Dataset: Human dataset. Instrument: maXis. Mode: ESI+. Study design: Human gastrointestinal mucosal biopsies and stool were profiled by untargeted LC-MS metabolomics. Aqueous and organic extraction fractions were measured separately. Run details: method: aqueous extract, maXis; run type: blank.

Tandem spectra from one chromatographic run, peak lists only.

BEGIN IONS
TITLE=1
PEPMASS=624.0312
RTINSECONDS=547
477.9870 4
540.0044 12
558.0140 4
622.0289 100
END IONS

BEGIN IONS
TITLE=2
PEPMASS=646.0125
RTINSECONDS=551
204.9978 9
232.0899 10
251.9163 8
310.1809 8
337.1935 9
344.8099 8
361.9336 8
391.2091 10
481.7779 8
546.1890 9
582.0177 14
583.5341 8
602.0256 9
603.0221 9
637.9699 10
642.6528 8
644.0078 100
644.0972 12
END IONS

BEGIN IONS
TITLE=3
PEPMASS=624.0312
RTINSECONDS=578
477.9872 5
540.0040 13
558.0135 5
622.0291 100
END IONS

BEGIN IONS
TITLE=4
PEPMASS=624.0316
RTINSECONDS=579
477.9882 5
540.0048 11
558.0139 4
622.0286 100
END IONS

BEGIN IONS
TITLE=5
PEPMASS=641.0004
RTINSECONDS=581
232.9235 12
240.9580 13
254.9225 10
268.8596 11
287.0038 10
289.9681 10
389.8697 10
393.9701 10
455.9778 26
467.2341 10
503.3628 11
509.8860 13
540.0789 11
541.9862 11
582.0154 16
602.0242 100
603.0239 24
617.9663 11
END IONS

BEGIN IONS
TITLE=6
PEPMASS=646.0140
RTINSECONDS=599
179.0117 8
223.9292 10
271.0511 9
279.1447 11
292.8625 13
300.8421 7
300.9318 9
320.8507 8
339.2078 8
343.1842 9
352.8400 9
361.2004 9
373.1562 7
420.9825 10
469.8631 8
497.3203 10
644.0086 100
644.1050 12
END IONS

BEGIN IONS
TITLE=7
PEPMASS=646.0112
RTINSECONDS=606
174.9841 9
313.1989 8
321.2068 8
342.2494 10
345.8738 8
354.8891 9
457.8675 11
457.9100 8
472.8277 8
504.7328 10
519.0564 11
543.7998 8
552.7870 8
571.7104 12
599.9693 11
644.0081 100
644.1201 8
646.0188 12
END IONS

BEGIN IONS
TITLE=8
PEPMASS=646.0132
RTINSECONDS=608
194.8386 8
317.9625 7
325.0157 7
337.2009 12
344.9466 8
358.8695 11
407.8199 8
415.1138 8
430.0153 7
447.1109 7
458.8847 9
467.2212 9
471.1652 8
488.9600 8
515.9454 7
531.0535 8
643.9436 7
644.0073 100
END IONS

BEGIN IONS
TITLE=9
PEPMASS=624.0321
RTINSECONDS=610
477.9873 5
540.0045 11
558.0141 4
622.0291 100
END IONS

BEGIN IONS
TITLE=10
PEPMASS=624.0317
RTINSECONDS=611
477.9868 5
540.0046 13
558.0151 4
622.0286 100
END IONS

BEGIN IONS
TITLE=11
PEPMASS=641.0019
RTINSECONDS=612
230.0111 10
248.9798 11
270.9757 11
309.0092 12
434.0062 10
448.4904 12
489.2500 11
538.0620 10
540.0024 13
541.9996 15
562.0156 12
582.0103 26
602.0223 100
603.0247 25
604.0326 12
605.1022 11
622.2577 11
637.9627 23
END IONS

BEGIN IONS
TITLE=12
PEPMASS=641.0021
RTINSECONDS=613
269.9394 11
274.9428 9
286.9363 10
314.1987 9
331.9541 10
333.0270 10
338.9953 11
373.9686 9
393.9708 16
455.9873 16
541.9974 12
562.0066 9
568.3508 11
598.5775 10
599.9545 13
602.0210 100
603.0263 22
637.9839 9
END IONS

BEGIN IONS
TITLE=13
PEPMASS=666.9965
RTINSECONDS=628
268.9148 5
348.8225 5
359.0388 5
359.2346 5
413.9723 5
415.9679 5
456.0008 5
457.0340 5
468.7862 5
477.9784 11
540.0019 12
540.0471 6
541.0253 5
566.8251 7
579.2873 5
602.0238 7
622.0259 100
623.0270 23
END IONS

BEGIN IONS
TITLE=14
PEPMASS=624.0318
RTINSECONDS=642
477.9877 5
540.0041 12
558.0148 4
622.0287 100
END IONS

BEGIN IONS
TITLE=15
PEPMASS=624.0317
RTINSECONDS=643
477.9872 5
540.0048 11
622.0289 100
END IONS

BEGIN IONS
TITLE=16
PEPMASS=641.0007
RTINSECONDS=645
124.0004 12
143.9814 9
281.9113 11
286.9667 10
288.9906 11
307.9444 10
328.0004 15
331.9542 10
371.9649 9
377.2490 11
393.9647 11
475.9883 10
486.1114 10
507.2098 9
517.9949 13
602.0197 100
603.0255 16
637.9590 10
END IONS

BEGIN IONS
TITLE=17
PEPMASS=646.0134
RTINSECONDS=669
176.0638 10
246.9406 8
303.1496 11
331.2086 11
339.2250 11
355.2861 10
361.2045 9
396.8397 10
431.1496 8
440.8701 8
452.9596 8
453.1669 8
464.8139 8
473.1001 8
537.8131 8
547.1605 8
582.0322 9
644.0074 100
END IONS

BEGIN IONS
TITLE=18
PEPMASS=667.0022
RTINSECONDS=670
112.0536 4
243.9386 5
328.9551 5
342.2568 5
348.8190 5
419.0393 4
438.9398 4
456.0064 4
469.1265 4
475.9865 5
477.9856 10
540.0107 9
558.0149 8
621.6778 4
622.0263 100
622.1470 5
623.0252 18
624.0346 5
END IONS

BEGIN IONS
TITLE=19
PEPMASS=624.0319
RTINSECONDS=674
477.9875 5
540.0048 12
622.0289 100
END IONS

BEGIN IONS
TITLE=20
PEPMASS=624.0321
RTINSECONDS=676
477.9870 5
540.0048 12
558.0153 4
622.0288 100
END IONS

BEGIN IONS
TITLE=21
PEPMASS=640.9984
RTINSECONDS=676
135.9699 14
309.9464 11
322.1266 13
332.9909 15
392.9174 12
455.9877 13
478.9680 11
517.9997 13
522.0089 13
533.1536 12
538.0047 13
539.0070 12
540.0013 22
582.0168 16
602.0228 100
604.0432 20
619.9813 15
641.0062 14
END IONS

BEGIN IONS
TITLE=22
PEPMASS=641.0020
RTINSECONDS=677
96.9944 13
130.0080 12
162.0459 13
270.9133 10
294.9412 10
344.3044 12
352.0227 11
353.9572 12
391.9683 11
416.9585 11
429.9245 10
476.9819 10
538.0117 10
602.0146 100
603.0354 12
604.0368 16
617.9661 17
637.9806 15
END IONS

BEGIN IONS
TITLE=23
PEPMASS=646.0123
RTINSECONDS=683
252.9554 11
271.0380 6
286.8927 7
311.9409 6
319.1901 7
330.8543 6
337.8181 6
355.2225 6
370.2170 8
391.9645 7
528.1946 7
532.2453 6
532.2820 7
558.0057 6
559.0204 7
604.1787 6
644.0106 100
646.0135 6
END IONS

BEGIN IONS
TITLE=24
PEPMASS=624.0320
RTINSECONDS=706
477.9872 6
540.0045 12
622.0291 100
END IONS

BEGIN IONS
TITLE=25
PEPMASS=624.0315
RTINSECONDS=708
477.9878 5
540.0041 12
558.0140 4
622.0289 100
END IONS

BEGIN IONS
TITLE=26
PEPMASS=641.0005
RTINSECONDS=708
184.0089 12
296.1956 10
301.8430 11
331.8314 10
373.9586 13
375.0295 10
400.7459 10
430.2299 11
505.2111 13
506.3690 14
517.1791 17
517.9963 10
537.9865 10
582.0251 18
602.0189 100
603.0282 22
619.9614 10
638.2567 11
END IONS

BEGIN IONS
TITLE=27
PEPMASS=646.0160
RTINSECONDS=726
209.1196 7
287.0612 7
307.9098 8
309.0689 8
321.2070 8
337.2083 9
368.9866 9
400.8096 9
446.1156 7
460.1505 7
467.0497 8
538.1224 9
539.8945 7
541.7713 7
570.8129 7
602.0233 8
644.0085 100
646.0149 8
END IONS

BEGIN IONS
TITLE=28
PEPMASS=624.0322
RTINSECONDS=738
477.9878 4
540.0046 11
622.0288 100
END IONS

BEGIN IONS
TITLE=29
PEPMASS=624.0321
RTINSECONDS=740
477.9868 5
540.0045 12
558.0141 4
622.0283 100
END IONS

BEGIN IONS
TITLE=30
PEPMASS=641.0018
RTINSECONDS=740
249.9548 12
280.9612 8
291.9756 8
297.9909 11
332.9367 14
348.9158 9
417.9661 9
437.8123 9
446.9389 8
497.9016 9
508.9577 8
517.9971 8
581.0692 10
602.0215 100
602.0846 8
602.7825 8
603.0215 23
618.9504 8
END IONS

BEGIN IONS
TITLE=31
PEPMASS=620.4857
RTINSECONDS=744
269.9361 6
287.9469 6
289.9428 8
291.9370 6
331.9524 16
351.9573 8
352.9431 6
353.9546 6
393.9693 23
413.9750 18
415.9709 21
455.9859 20
457.9819 8
475.9917 23
477.9869 44
540.0054 100
541.0064 9
558.0151 33
END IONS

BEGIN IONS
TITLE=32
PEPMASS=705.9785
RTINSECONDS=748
86.9613 12
132.9941 13
331.2126 11
341.3641 12
455.1201 13
474.7882 11
538.0165 18
582.0140 21
590.2330 12
602.0203 44
622.0139 20
630.7663 12
644.0050 100
644.1106 13
645.0099 20
685.9736 27
695.9554 15
705.9810 40
END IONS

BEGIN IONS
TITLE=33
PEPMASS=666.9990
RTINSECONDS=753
111.1130 4
123.9961 4
136.0627 5
255.0147 4
289.9378 4
354.9343 4
476.0017 6
491.2354 4
527.0443 4
540.0024 12
558.0071 6
577.9111 4
580.4561 4
622.0266 100
623.0290 23
624.0463 10
END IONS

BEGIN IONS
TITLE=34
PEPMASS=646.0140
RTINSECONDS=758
292.0264 9
322.2052 10
335.1454 10
341.2794 10
348.9231 9
359.2439 10
377.7977 8
403.0251 8
430.8320 11
517.9975 8
523.0177 10
553.7130 9
569.1470 8
602.0130 22
622.0399 8
624.0394 11
644.0067 100
646.0075 8
END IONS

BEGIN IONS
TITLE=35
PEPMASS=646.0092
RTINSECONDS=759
321.2069 7
326.8568 9
338.0958 8
340.2227 9
347.1987 8
359.2426 8
375.0095 8
386.8965 9
416.8370 7
454.8316 12
470.8289 10
517.1066 10
527.1581 9
584.1204 7
643.6311 9
644.0096 100
644.1193 8
646.0186 16
END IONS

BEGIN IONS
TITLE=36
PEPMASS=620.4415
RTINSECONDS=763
248.9781 6
289.9422 6
311.9462 5
331.9514 11
351.9587 7
373.9620 6
393.9690 18
395.9618 7
413.9744 18
415.9713 16
455.9855 16
457.9801 7
475.9913 19
477.9872 37
478.9831 6
540.0042 100
541.0048 10
558.0144 31
END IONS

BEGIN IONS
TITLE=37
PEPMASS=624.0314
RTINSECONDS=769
477.9883 5
540.0048 11
558.0149 4
622.0289 100
END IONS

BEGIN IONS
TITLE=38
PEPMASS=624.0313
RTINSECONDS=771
477.9878 5
540.0047 13
622.0286 100
END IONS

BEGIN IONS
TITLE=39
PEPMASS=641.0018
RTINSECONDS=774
203.1775 11
319.1971 11
344.9133 14
351.9668 12
373.9553 11
394.9807 13
456.0148 11
467.1824 11
518.0018 16
522.9083 15
540.0033 14
545.0515 11
561.9985 18
563.0316 11
567.2987 11
573.9892 11
582.0176 28
602.0204 100
END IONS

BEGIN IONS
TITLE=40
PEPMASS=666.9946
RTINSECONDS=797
158.9736 4
163.0089 5
265.9472 4
341.2353 5
346.9542 4
359.2387 4
413.8997 5
415.9648 4
456.9888 4
540.0062 16
558.0165 9
558.3391 5
622.0271 100
622.1142 6
623.0331 21
END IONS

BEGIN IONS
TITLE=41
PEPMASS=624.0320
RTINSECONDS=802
477.9879 4
540.0046 13
558.0152 4
622.0289 100
END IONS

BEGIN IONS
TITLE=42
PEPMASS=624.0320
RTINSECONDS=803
477.9878 5
540.0045 12
558.0145 5
622.0289 100
END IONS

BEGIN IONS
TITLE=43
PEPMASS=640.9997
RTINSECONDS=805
309.9443 10
311.1832 9
368.8683 9
373.9594 9
396.8874 9
452.9303 8
479.8257 9
518.0016 11
518.1107 9
539.1096 8
540.0034 13
582.0166 19
585.0240 10
591.7212 8
602.0189 100
603.0292 10
619.9633 8
637.9708 16
END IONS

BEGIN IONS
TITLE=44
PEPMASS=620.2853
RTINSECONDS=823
269.9367 5
287.9461 6
289.9408 8
291.9373 5
331.9529 13
351.9583 12
353.9542 5
373.9612 6
393.9690 22
413.9747 15
415.9707 15
455.9846 22
457.9797 6
475.9930 19
477.9875 34
540.0035 100
541.0065 11
558.0131 32
END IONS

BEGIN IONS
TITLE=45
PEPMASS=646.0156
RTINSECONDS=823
161.0228 9
190.8444 7
192.8929 8
365.9077 10
368.9483 8
380.9452 9
405.2468 9
417.1535 8
435.0340 8
456.7794 8
473.6797 9
505.1796 9
511.0313 10
553.1611 7
574.1085 7
602.0172 8
602.9919 8
644.0093 100
END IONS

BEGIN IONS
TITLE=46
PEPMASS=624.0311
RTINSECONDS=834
477.9883 5
540.0045 11
622.0285 100
END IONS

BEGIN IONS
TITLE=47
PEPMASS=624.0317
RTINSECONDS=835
477.9875 6
540.0048 12
558.0139 4
622.0289 100
END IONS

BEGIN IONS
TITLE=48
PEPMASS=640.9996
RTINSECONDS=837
125.9961 22
276.3224 21
280.9774 23
321.2068 18
417.1575 16
455.9849 20
476.0027 18
518.0109 46
523.8953 20
538.0068 26
582.0146 19
583.0350 18
602.0195 100
603.0228 34
604.0288 16
619.9642 16
620.0088 17
640.9953 18
END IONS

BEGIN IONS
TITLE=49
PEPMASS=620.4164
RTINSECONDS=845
125.9902 6
269.9361 6
289.9422 5
290.9262 6
331.9511 16
351.9598 7
353.9547 6
391.9734 5
393.9694 21
413.9749 16
415.9721 16
455.9868 19
457.9808 7
475.9913 24
477.9868 42
540.0049 100
541.0069 11
558.0142 32
END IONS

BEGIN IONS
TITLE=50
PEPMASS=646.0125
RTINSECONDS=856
252.9174 9
327.9789 7
348.8413 11
348.9749 9
365.1590 8
380.9607 12
426.7815 8
471.1911 13
478.8505 11
501.9946 7
532.2085 10
565.1987 8
594.0586 9
596.7316 8
612.1197 9
622.4562 9
623.1854 8
644.0088 100
END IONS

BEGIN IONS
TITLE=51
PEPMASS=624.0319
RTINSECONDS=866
477.9876 5
540.0041 12
622.0289 100
END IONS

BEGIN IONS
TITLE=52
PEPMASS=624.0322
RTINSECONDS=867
477.9878 5
540.0057 12
558.0154 4
622.0289 100
END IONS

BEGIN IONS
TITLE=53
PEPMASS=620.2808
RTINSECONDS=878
245.9359 5
289.9419 7
290.9255 7
331.9514 13
351.9594 8
353.9568 5
373.9635 6
393.9692 21
413.9739 16
415.9705 15
455.9846 21
457.9805 5
475.9925 28
477.9882 42
478.9874 5
540.0043 100
541.0075 10
558.0148 38
END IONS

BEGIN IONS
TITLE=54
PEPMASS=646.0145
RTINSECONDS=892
226.9048 7
337.1793 8
340.9823 6
355.2041 6
370.9902 7
391.1663 6
391.7916 6
413.1967 8
447.9523 6
485.1570 7
553.0774 6
554.0459 7
558.3771 6
583.0067 7
584.9954 6
626.3608 6
644.0054 100
646.0107 14
END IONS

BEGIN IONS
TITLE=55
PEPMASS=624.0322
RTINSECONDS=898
477.9880 5
540.0048 11
558.0151 4
622.0289 100
END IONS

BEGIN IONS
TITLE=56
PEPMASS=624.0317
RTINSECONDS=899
477.9873 5
540.0038 13
558.0143 5
622.0286 100
END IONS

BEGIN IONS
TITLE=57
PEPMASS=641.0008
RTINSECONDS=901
127.9897 9
269.9917 12
270.9692 10
274.9363 12
295.9491 10
313.1945 10
318.8528 10
338.9844 12
438.3820 10
517.9986 17
519.0111 10
569.7397 10
602.0189 100
603.0217 11
604.0270 17
605.4153 10
637.9755 12
640.9932 18
END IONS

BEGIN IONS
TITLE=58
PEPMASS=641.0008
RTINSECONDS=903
241.7949 16
313.2060 20
314.2129 20
315.0026 16
320.0038 18
455.9798 32
518.0065 16
519.0201 16
522.9902 16
540.0128 22
562.0183 20
582.0137 36
602.0178 100
602.1330 33
603.0305 20
619.9644 15
627.9681 16
637.9785 16
END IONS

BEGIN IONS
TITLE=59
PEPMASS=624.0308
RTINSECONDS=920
477.9872 5
540.0038 13
622.0289 100
END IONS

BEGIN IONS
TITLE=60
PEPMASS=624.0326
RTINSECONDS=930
477.9879 5
540.0055 12
622.0291 100
END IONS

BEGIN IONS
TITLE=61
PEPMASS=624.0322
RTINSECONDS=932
477.9880 6
540.0045 11
622.0289 100
END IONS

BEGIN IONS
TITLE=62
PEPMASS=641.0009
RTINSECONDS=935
250.9770 9
286.9869 11
311.1830 9
333.9418 9
351.9556 10
373.9607 12
393.9792 11
416.9707 10
453.9902 11
455.9841 12
539.0307 11
540.0134 11
564.7875 11
582.0087 14
602.0170 100
603.0334 15
603.4116 9
604.0206 11
END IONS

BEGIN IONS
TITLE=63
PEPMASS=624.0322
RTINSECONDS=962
477.9872 5
540.0048 10
622.0289 100
END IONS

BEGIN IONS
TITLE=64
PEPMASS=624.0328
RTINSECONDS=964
477.9868 5
540.0049 11
558.0153 4
622.0288 100
END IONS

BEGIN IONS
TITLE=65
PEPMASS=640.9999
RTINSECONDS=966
112.0536 13
125.0363 16
136.0626 16
198.9946 14
256.7092 14
328.0113 16
337.2082 13
393.9649 14
501.6028 16
538.0029 17
562.0126 14
582.0164 30
597.9506 15
602.0204 100
602.0923 14
603.0253 27
604.1200 14
641.0012 14
END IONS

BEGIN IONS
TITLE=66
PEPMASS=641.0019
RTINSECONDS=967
255.1288 21
272.9788 22
292.9340 28
309.9500 28
323.2408 31
335.9319 22
340.9123 26
344.7805 26
359.2614 21
400.2803 24
414.9641 22
509.0740 24
517.1834 21
517.9993 29
561.9994 37
602.0257 100
603.0366 38
604.0115 21
END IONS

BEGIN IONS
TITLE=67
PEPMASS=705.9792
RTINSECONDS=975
204.9723 16
260.8823 14
394.2583 13
406.9053 16
482.1317 13
514.0466 14
519.9984 14
582.0202 21
584.1348 13
598.9671 15
602.0247 33
603.0133 14
622.0380 20
633.9351 13
644.0106 100
644.1074 14
646.0083 14
705.9839 59
END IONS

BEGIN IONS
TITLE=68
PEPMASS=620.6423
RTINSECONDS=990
267.9394 5
287.9465 5
289.9423 9
331.9508 12
351.9579 11
352.9415 6
353.9537 6
393.9698 25
413.9768 15
415.9712 14
455.9855 20
457.9812 8
475.9907 20
477.9868 42
478.9857 5
540.0045 100
541.0067 15
558.0137 29
END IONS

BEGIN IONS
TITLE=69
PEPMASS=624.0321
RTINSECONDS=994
477.9872 5
540.0048 11
622.0289 100
END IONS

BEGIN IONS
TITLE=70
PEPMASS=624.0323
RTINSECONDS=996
477.9877 5
540.0042 13
558.0148 4
622.0291 100
END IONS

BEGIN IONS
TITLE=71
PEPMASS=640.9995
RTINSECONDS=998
167.9979 15
257.9272 17
268.8922 15
296.9520 14
323.0585 16
369.2194 16
436.0379 20
454.9756 16
458.1824 15
476.9820 16
477.9984 15
522.0361 17
536.4312 17
551.2926 15
582.0295 28
597.9479 15
602.0231 100
604.0516 15
END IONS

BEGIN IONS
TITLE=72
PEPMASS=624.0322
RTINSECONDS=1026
477.9875 5
540.0045 11
558.0148 4
622.0285 100
END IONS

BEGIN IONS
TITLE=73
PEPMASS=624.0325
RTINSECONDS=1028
477.9880 5
540.0049 12
622.0292 100
END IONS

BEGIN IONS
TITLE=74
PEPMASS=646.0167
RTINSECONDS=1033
284.9801 7
302.0880 7
336.8651 9
351.9519 7
359.0616 6
364.8666 7
382.9925 6
405.8793 6
484.8457 6
505.1974 7
528.8480 8
553.7502 8
556.8370 7
561.1890 8
564.8632 7
602.0258 12
604.0320 7
644.0090 100
END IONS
